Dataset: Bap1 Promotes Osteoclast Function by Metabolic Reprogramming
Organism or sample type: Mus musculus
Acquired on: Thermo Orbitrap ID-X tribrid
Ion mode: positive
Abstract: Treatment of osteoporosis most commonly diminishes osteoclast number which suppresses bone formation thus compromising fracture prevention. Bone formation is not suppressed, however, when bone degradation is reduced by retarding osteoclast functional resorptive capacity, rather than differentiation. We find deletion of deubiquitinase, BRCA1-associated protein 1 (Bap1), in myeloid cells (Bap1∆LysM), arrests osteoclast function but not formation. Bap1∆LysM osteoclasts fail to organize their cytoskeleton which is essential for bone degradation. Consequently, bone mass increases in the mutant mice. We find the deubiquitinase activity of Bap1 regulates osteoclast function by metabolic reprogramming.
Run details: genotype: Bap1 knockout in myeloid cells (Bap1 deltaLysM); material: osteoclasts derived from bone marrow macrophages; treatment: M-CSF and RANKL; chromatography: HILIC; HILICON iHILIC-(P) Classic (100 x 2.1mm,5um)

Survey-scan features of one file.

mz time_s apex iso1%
185.092 14 1.4e4 -
172.133 14 1.3e4 -
149.071 14 1.1e4 -
241.155 14 1.1e4 -
153.102 14 1.0e4 -
193.122 14 8.9e3 -
168.065 14 8.9e3 -
210.112 14 8.8e3 -
173.082 14 6.7e3 -
99.080 14 6.0e3 -
121.065 14 4.9e3 -
168.113 14 4.4e3 -
158.154 16 1.8e4 -
110.060 16 1.5e4 -
142.123 16 8.8e3 -
158.118 16 8.6e3 -
227.128 16 7.8e3 -
288.181 16 7.7e3 -
239.164 16 7.6e3 -
90.021 16 6.6e3 -
117.102 16 6.4e3 -
300.129 16 6.3e3 -
127.061 16 6.1e3 -
198.185 16 5.9e3 -
269.211 16 5.8e3 -
253.180 16 5.4e3 -
133.076 16 5.3e3 -
138.091 18 1.6e5 8
104.037 18 4.9e4 -
116.071 18 3.4e4 -
234.077 18 2.9e4 -
93.045 18 2.0e4 -
126.066 18 1.6e4 -
199.181 18 8.8e3 -
206.154 18 8.7e3 -
147.984 18 8.3e3 -
173.129 18 6.0e3 -
334.186 18 5.7e3 -
271.154 18 5.5e3 -
385.222 18 5.3e3 -
442.264 18 5.2e3 -
192.138 18 5.2e3 -
99.057 18 4.6e3 -
150.103 18 4.0e3 -
125.071 20 1.0e5 -
104.071 20 7.6e4 -
106.053 20 3.6e4 -
111.067 20 1.9e4 -
112.051 20 1.8e4 -
129.077 20 1.1e4 -
98.073 20 1.1e4 -
248.170 20 1.1e4 -
191.104 20 9.3e3 -
139.112 20 8.3e3 -
208.108 20 8.3e3 -
107.086 20 7.1e3 -
300.202 20 6.9e3 -
142.086 20 6.4e3 -
187.108 20 5.7e3 -
398.239 20 5.1e3 -
171.113 21 1.5e5 -
176.093 21 5.6e4 -
170.118 21 4.0e4 -
88.112 21 3.6e4 -
124.076 21 3.0e4 -
282.279 21 2.3e4 -
632.416 21 1.8e4 -
225.135 21 1.4e4 -
382.244 21 1.4e4 -
645.411 21 1.3e4 -
194.118 21 1.2e4 -
126.077 21 1.1e4 -
186.112 21 1.1e4 -
169.097 21 1.1e4 -
212.128 21 1.0e4 -
609.340 21 7.2e3 -
150.077 21 6.8e3 -
495.934 21 6.6e3 -
262.238 21 6.0e3 -
237.123 21 5.6e3 -
330.140 21 5.5e3 -
76.039 21 4.4e3 -
178.072 21 4.3e3 -
309.206 21 4.3e3 -
91.029 23 1.3e5 -
230.140 23 4.3e4 15
214.091 23 2.4e4 -
386.254 23 1.9e4 -
97.040 23 8.3e3 -
250.051 23 6.0e3 -
275.277 23 5.8e3 -
283.154 23 5.3e3 -
203.184 23 4.9e3 -
198.149 25 2.8e4 -
130.159 25 2.6e4 -
142.061 25 1.7e4 -
135.067 25 1.1e4 -
167.081 25 1.1e4 -
197.117 25 8.1e3 -
150.066 25 7.2e3 -
